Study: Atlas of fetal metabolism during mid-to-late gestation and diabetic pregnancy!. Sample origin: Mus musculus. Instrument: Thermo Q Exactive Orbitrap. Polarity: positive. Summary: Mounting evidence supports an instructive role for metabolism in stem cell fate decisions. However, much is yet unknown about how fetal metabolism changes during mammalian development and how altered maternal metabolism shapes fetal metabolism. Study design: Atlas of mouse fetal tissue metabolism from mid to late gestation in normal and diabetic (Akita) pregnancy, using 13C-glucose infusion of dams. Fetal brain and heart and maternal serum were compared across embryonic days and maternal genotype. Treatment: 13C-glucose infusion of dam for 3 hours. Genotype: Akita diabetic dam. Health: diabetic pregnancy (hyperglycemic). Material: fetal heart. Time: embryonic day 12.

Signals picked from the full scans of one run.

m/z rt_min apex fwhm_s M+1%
590.3603 1.31 1.2e6 12 -
532.3549 1.36 8.3e5 15 -
359.7334 1.36 5.8e5 12 -
509.2788 1.36 2.8e5 12 -
504.3234 1.41 9.5e7 17 31
654.3314 1.41 5.5e7 17 37
389.2534 1.41 4.2e6 12 48
351.2429 1.41 4.1e6 14 63
637.3033 1.41 3.6e6 14 33
72.7029 1.41 3.2e6 14 -
294.8607 1.41 3.1e6 14 59
904.5899 1.41 2.3e6 17 52
334.4785 1.41 1.9e6 12 -
292.1918 1.41 1.9e6 12 -
263.6841 1.41 1.6e6 12 -
362.9864 1.41 1.4e6 14 38
292.4427 1.41 1.4e6 17 -
263.9349 1.41 1.3e6 12 -
290.1889 1.41 1.3e6 22 50
72.8144 1.41 1.2e6 14 -
384.5817 1.41 1.1e6 12 -
363.2371 1.41 1.0e6 12 -
334.7294 1.41 9.3e5 12 -
621.3094 1.41 9.1e5 14 -
483.6464 1.41 8.5e5 20 67
672.3418 1.41 8.3e5 20 -
836.5432 1.41 8.1e5 22 53
350.2065 1.41 6.3e5 14 -
973.5859 1.41 6.2e5 12 58
405.2732 1.41 5.8e5 22 -
405.5238 1.41 5.3e5 12 -
405.7760 1.41 4.9e5 12 -
491.7957 1.41 4.0e5 12 -
328.1997 1.41 3.4e5 15 -
478.9745 1.41 3.3e5 12 -
812.5440 1.41 2.9e5 14 -
918.5764 1.46 7.8e6 17 64
638.3364 1.46 6.9e6 17 34
300.1985 1.46 5.9e6 19 37
256.8503 1.46 4.2e6 14 52
441.7875 1.46 4.1e6 14 53
487.2964 1.46 2.6e6 17 35
902.5789 1.46 1.9e6 14 55
583.3771 1.46 1.9e6 17 65
832.5848 1.46 1.7e6 22 40
434.7799 1.46 1.6e6 20 51
445.6356 1.46 1.3e6 17 79
680.4796 1.46 1.2e6 14 -
540.4262 1.46 1.1e6 17 -
667.9499 1.46 9.7e5 17 -
916.5611 1.46 9.4e5 16 77
628.1949 1.46 7.9e5 17 -
724.5270 1.46 7.6e5 28 54
764.5211 1.46 7.3e5 22 -
801.5520 1.46 7.1e5 12 -
702.2129 1.46 7.0e5 14 -
742.6366 1.46 6.4e5 25 -
383.7640 1.46 6.3e5 19 61
748.5269 1.46 5.9e5 25 62
540.0286 1.46 5.8e5 14 78
568.4567 1.46 5.7e5 17 -
336.9019 1.46 4.9e5 25 -
336.5677 1.46 4.7e5 25 -
758.2206 1.46 4.6e5 11 -
776.2323 1.46 4.4e5 12 -
854.5686 1.46 4.2e5 11 -
502.3161 1.51 3.9e7 19 32
384.7717 1.51 9.6e6 19 45
760.5842 1.51 9.5e6 28 45
758.5688 1.51 9.4e6 25 45
782.5687 1.51 9.1e6 22 48
768.5686 1.51 8.9e6 17 53
485.2894 1.51 6.7e6 17 31
732.5531 1.51 5.7e6 22 44
784.5838 1.51 5.4e6 25 46
808.5840 1.51 4.5e6 19 44
810.5998 1.51 4.4e6 25 53
806.5687 1.51 4.2e6 22 58
786.5999 1.51 3.4e6 25 52
619.6131 1.51 3.3e6 22 39
338.3412 1.51 3.2e6 25 25
452.3214 1.51 2.8e6 19 26
526.3607 1.51 2.8e6 17 75
756.5530 1.51 2.5e6 25 45
599.3900 1.51 1.9e6 16 51
376.3417 1.51 1.8e6 30 33
834.5991 1.51 1.7e6 22 48
706.5378 1.51 1.6e6 25 43
788.6149 1.51 1.6e6 30 -
830.5696 1.51 1.6e6 17 38
766.5571 1.51 1.6e6 14 56
780.5536 1.51 1.5e6 25 53
750.5419 1.51 7.7e5 22 50
576.3687 1.51 6.9e5 14 67
714.6048 1.51 6.7e5 16 -
355.2841 1.51 6.6e5 22 -
724.9657 1.51 6.5e5 17 -
484.3839 1.51 5.4e5 19 -
322.1934 1.51 5.3e5 11 -
740.5215 1.51 5.3e5 25 -
430.9604 1.51 5.2e5 11 -
86.9514 1.51 5.0e5 19 -
84.2847 1.51 4.9e5 19 -
419.3153 1.51 4.6e5 36 -
744.5538 1.51 4.5e5 30 -
504.8495 1.51 4.2e5 11 -
467.2792 1.51 4.2e5 11 -
427.2645 1.51 4.0e5 14 72
746.6046 1.51 3.9e5 27 -
617.5974 1.51 3.9e5 19 -
752.5567 1.51 3.9e5 30 -
391.2841 1.51 3.8e5 17 -
447.3468 1.51 3.8e5 19 -
412.7664 1.51 3.7e5 14 -
301.3209 1.51 3.6e5 33 -
312.3255 1.51 3.6e5 22 -
434.7975 1.51 3.3e5 17 -
341.3052 1.51 3.1e5 16 -
566.5709 1.55 6.7e6 27 22
466.1752 1.55 4.6e6 19 16
734.5685 1.55 3.8e6 25 41
282.2950 1.55 3.8e6 27 23
310.3100 1.55 3.4e6 27 24
591.5817 1.55 3.4e6 22 39
450.3786 1.55 3.0e6 25 27
299.2579 1.55 3.0e6 19 24
390.3210 1.55 2.6e6 22 29
293.1906 1.55 1.9e6 30 44
362.7585 1.55 1.6e6 25 46
282.2996 1.55 1.6e6 27 -
468.1911 1.55 1.5e6 19 31
730.5376 1.55 1.5e6 28 66
282.4074 1.55 1.2e6 16 -
170.1174 1.55 1.2e6 25 -
373.2944 1.55 1.1e6 19 -
704.5209 1.55 8.1e5 16 -
585.3748 1.55 7.5e5 16 -
754.5373 1.55 7.1e5 19 41
348.3105 1.55 6.6e5 30 -
357.2997 1.55 6.6e5 22 -
359.3151 1.55 6.4e5 30 -
379.2476 1.55 6.2e5 25 -
313.1430 1.55 5.9e5 33 -
279.1591 1.55 5.6e5 30 -
142.1225 1.55 5.5e5 25 -
444.3318 1.55 5.4e5 22 -
91.2872 1.55 5.3e5 19 -
804.5533 1.55 5.3e5 19 -
253.2161 1.55 5.0e5 16 -
488.3581 1.55 4.9e5 22 -
474.2327 1.55 4.9e5 13 -
84.5087 1.55 4.9e5 22 -
282.6578 1.55 4.8e5 22 -
589.5665 1.55 4.5e5 13 -
525.3536 1.55 4.4e5 17 -
360.2926 1.55 4.4e5 22 -
746.5685 1.55 4.1e5 27 -
400.3055 1.55 4.0e5 14 -
323.3052 1.55 3.9e5 14 -
792.5529 1.55 3.9e5 28 -
415.3411 1.55 3.9e5 16 -
701.5589 1.55 3.8e5 19 -
331.2841 1.55 3.7e5 33 -
532.3848 1.55 3.5e5 22 -
279.2318 1.55 3.5e5 22 -
463.7824 1.55 3.5e5 20 -
141.1367 1.55 2.9e5 14 -
282.2787 1.59 6.5e8 27 20
563.5506 1.59 3.5e8 22 40
280.2634 1.59 1.7e8 25 19
561.5352 1.59 7.2e7 22 38
299.3053 1.59 3.1e7 27 18
297.2897 1.59 1.8e7 25 20
284.2943 1.59 1.2e7 30 21
298.2738 1.59 1.0e7 22 23
404.2183 1.59 5.9e6 22 20
263.2368 1.59 5.4e6 25 25
559.5197 1.59 5.0e6 22 42
265.2523 1.59 3.6e6 25 19
271.2266 1.59 2.5e6 16 13
288.2532 1.59 1.7e6 19 -
330.2634 1.59 1.5e6 25 31
286.2373 1.59 1.4e6 16 -
703.5747 1.59 1.3e6 25 35
247.2419 1.59 1.3e6 25 -
70.5690 1.59 1.3e6 27 -
245.2263 1.59 1.2e6 22 -
668.4514 1.59 1.2e6 25 44
451.1640 1.59 1.0e6 19 -
416.2277 1.59 9.5e5 14 -
313.2370 1.59 9.0e5 16 -
500.3787 1.59 7.9e5 16 -
375.3103 1.59 7.7e5 19 -
368.3005 1.59 7.1e5 16 -
140.8858 1.59 7.0e5 22 -
426.3422 1.59 6.7e5 19 -
198.1851 1.59 6.6e5 28 -
362.2899 1.59 6.3e5 14 -
650.4385 1.59 5.1e5 22 -
336.3105 1.59 5.0e5 16 -
337.2006 1.59 4.7e5 25 -
226.2164 1.59 4.3e5 25 -
300.2531 1.59 4.0e5 19 -
344.2427 1.59 3.8e5 14 -
558.4212 1.59 3.8e5 25 -
281.9024 1.59 3.7e5 25 -
212.2006 1.59 3.7e5 28 -
530.2871 1.59 3.6e5 22 -
293.2094 1.59 3.0e5 27 -
404.2066 1.64 1.1e8 19 24
537.5352 1.64 3.9e7 25 37
387.1800 1.64 3.3e7 19 23
243.1828 1.64 1.2e7 28 26
296.2581 1.64 9.3e6 19 21
316.2844 1.64 5.4e6 22 20
282.2265 1.64 4.7e6 28 18
535.5197 1.64 3.7e6 25 45
282.3260 1.64 2.9e6 19 21
485.3581 1.64 2.3e6 22 35
267.1225 1.64 2.3e6 22 -
384.2953 1.64 1.6e6 19 -
324.2379 1.64 1.3e6 14 -
282.2440 1.64 1.2e6 28 -
442.3373 1.64 1.0e6 19 -
302.2321 1.64 9.9e5 19 -
188.1281 1.64 9.8e5 25 -
270.2424 1.64 9.1e5 16 -
121.0641 1.64 8.8e5 22 -
382.2796 1.64 8.7e5 14 -
280.3108 1.64 8.6e5 19 -
285.2060 1.64 8.6e5 14 -
269.2110 1.64 7.1e5 22 -
280.2763 1.64 7.1e5 22 -
105.0694 1.64 6.4e5 22 -
286.2737 1.64 6.4e5 19 -
790.3808 1.64 6.0e5 11 -
295.2264 1.64 5.9e5 16 -
267.1953 1.64 5.8e5 17 -
340.2692 1.64 5.8e5 16 -
184.1694 1.64 5.7e5 25 -
153.0909 1.64 5.2e5 30 -
83.0851 1.64 5.0e5 25 -
611.5346 1.64 4.9e5 22 -
341.3159 1.64 4.4e5 25 -
336.3257 1.64 3.6e5 27 -
730.4194 1.64 3.5e5 14 -
70.0652 1.64 3.4e5 22 -
385.1643 1.64 3.4e5 17 -
281.1019 1.64 2.9e5 31 -
256.2633 1.68 2.9e7 28 18
316.3207 1.68 1.7e7 25 20
419.1697 1.68 1.2e7 17 21
278.2478 1.68 7.4e6 22 21
420.2013 1.68 7.0e6 17 21
436.1963 1.68 5.7e6 17 24
283.1173 1.68 5.3e6 19 14
314.2686 1.68 4.1e6 22 22
403.1751 1.68 3.9e6 17 38
294.2424 1.68 3.4e6 22 21
322.0562 1.68 3.2e6 14 -
509.5036 1.68 2.8e6 22 29
228.2321 1.68 2.6e6 25 -
282.1531 1.68 2.1e6 25 -
272.1857 1.68 2.1e6 14 -
326.2532 1.68 1.7e6 17 -
358.3674 1.68 1.7e6 22 21
282.2919 1.68 1.7e6 36 27
310.2374 1.68 1.7e6 19 -
309.2268 1.68 1.6e6 17 -
418.1857 1.68 1.5e6 17 15
282.2485 1.68 1.4e6 31 -
511.5201 1.68 1.4e6 25 -
296.1853 1.68 1.3e6 17 -
481.4721 1.68 1.3e6 17 27
282.3415 1.68 1.3e6 19 -
563.3953 1.68 1.2e6 22 -
563.6861 1.68 1.2e6 19 -
292.2267 1.68 1.2e6 19 -
280.2108 1.68 1.2e6 22 -
228.1957 1.68 1.1e6 20 -
282.3042 1.68 9.9e5 25 -
119.0485 1.68 9.8e5 19 -
347.2901 1.68 9.1e5 22 -
249.1696 1.68 8.1e5 14 -
219.1871 1.68 7.9e5 14 -
255.1588 1.68 7.6e5 14 -
422.3473 1.68 7.6e5 25 -
789.6181 1.68 7.5e5 33 -
105.0703 1.68 7.5e5 17 -
292.2840 1.68 7.5e5 19 -
432.2379 1.68 6.6e5 25 -
109.1014 1.68 5.8e5 31 -
71.0853 1.68 5.3e5 28 -
307.2374 1.68 5.1e5 17 -
392.3370 1.68 4.8e5 22 -
302.2687 1.68 4.5e5 17 -
288.2350 1.68 4.5e5 25 -
280.1388 1.68 4.4e5 25 -
398.3108 1.68 4.3e5 17 -
274.2013 1.68 4.2e5 17 -
253.1797 1.68 3.8e5 20 -
332.3158 1.68 3.8e5 19 -
255.1951 1.68 3.8e5 17 -
295.2739 1.68 3.7e5 25 -
273.2900 1.68 3.6e5 28 -
257.1743 1.68 3.3e5 11 -
288.1802 1.68 3.1e5 25 -
254.2477 1.68 3.0e5 17 -
288.2893 1.73 6.9e7 22 18
401.1593 1.73 4.0e6 17 27
251.1853 1.73 3.3e6 14 -
524.3709 1.73 2.1e6 20 32
330.3362 1.73 1.9e6 22 29
312.2528 1.73 1.6e6 19 -
544.3395 1.73 1.4e6 20 36
200.2008 1.73 1.4e6 17 -
520.3397 1.73 1.4e6 17 27
242.1749 1.73 1.3e6 20 -
279.0936 1.73 1.1e6 17 -
282.3131 1.73 1.1e6 28 -
266.1962 1.73 9.1e5 11 -
522.3563 1.73 8.5e5 20 41
400.3421 1.73 8.3e5 20 -
502.2942 1.73 7.5e5 17 -
282.2354 1.73 6.1e5 20 -
268.2117 1.73 5.6e5 9 -
207.1590 1.73 5.5e5 11 -
171.1014 1.73 4.2e5 36 -
260.1855 1.73 4.1e5 28 -
214.1801 1.73 3.9e5 14 -
239.1642 1.73 3.6e5 17 -
267.1588 1.73 3.5e5 14 -
308.2215 1.73 3.5e5 14 -
399.1435 1.73 3.4e5 14 -
195.1379 1.73 2.9e5 14 -
272.2582 1.73 2.9e5 22 -
163.1328 1.78 6.4e6 17 -
496.3393 1.78 4.4e6 20 28
258.2790 1.78 3.7e6 17 16
360.2012 1.78 1.9e6 11 -
180.1593 1.78 1.8e6 14 -
186.1488 1.78 1.7e6 11 -
282.4028 1.78 1.4e6 25 -
155.1066 1.78 8.7e5 20 -
328.2478 1.78 8.5e5 25 -
271.1779 1.78 8.1e5 11 -
371.3262 1.78 7.4e5 14 -
276.2324 1.78 6.9e5 22 -
246.1697 1.78 6.6e5 17 -
262.1649 1.78 6.5e5 20 -
123.0806 1.78 6.4e5 17 -
191.1277 1.78 6.4e5 11 -
181.1221 1.78 6.1e5 17 -
304.2844 1.78 5.5e5 17 -
329.3159 1.78 5.4e5 11 -
300.2894 1.78 5.0e5 28 -
141.0909 1.78 4.9e5 20 -
115.0755 1.78 4.7e5 14 -
211.1327 1.78 4.5e5 17 -
278.1856 1.78 4.5e5 31 -
200.1644 1.78 4.2e5 17 -
432.2801 1.78 4.0e5 11 -
278.1596 1.78 3.9e5 14 -
540.5532 1.78 3.5e5 22 -
435.1650 1.78 3.5e5 11 -
198.1489 1.78 3.4e5 26 -
121.1013 1.78 3.0e5 28 -
241.1909 1.83 9.1e6 14 14
230.2478 1.83 7.4e6 14 14
172.1331 1.83 6.9e6 17 9
301.2847 1.83 3.0e6 14 -
171.1492 1.83 1.1e6 17 -
244.1910 1.83 1.0e6 14 -
212.1645 1.83 9.5e5 17 -
215.1277 1.83 8.8e5 14 -
388.2536 1.83 5.5e5 8 -
229.1434 1.83 5.2e5 14 -
224.1643 1.83 4.0e5 11 -
210.1488 1.83 3.9e5 14 -
182.1540 1.83 3.7e5 31 -
225.1119 1.83 3.5e5 11 -
266.1595 1.83 3.3e5 14 -
207.1016 1.83 3.1e5 17 -
221.1697 1.87 4.3e6 20 26
229.1910 1.87 3.7e6 11 -
135.1016 1.87 3.2e6 8 -
343.2952 1.87 2.7e6 14 20
193.1435 1.87 2.1e6 11 -
190.1439 1.87 2.0e6 8 -
210.1698 1.87 1.1e6 11 -
170.1539 1.87 8.4e5 14 -
344.2276 1.87 8.2e5 17 -
450.1756 1.87 7.6e5 11 -
152.1281 1.87 6.2e5 20 -
188.1646 1.87 6.2e5 8 -
441.3321 1.87 6.0e5 14 -
232.1541 1.87 5.5e5 11 -
417.1538 1.87 5.4e5 22 -
433.1490 1.87 5.0e5 11 -
192.1594 1.92 4.6e8 11 10
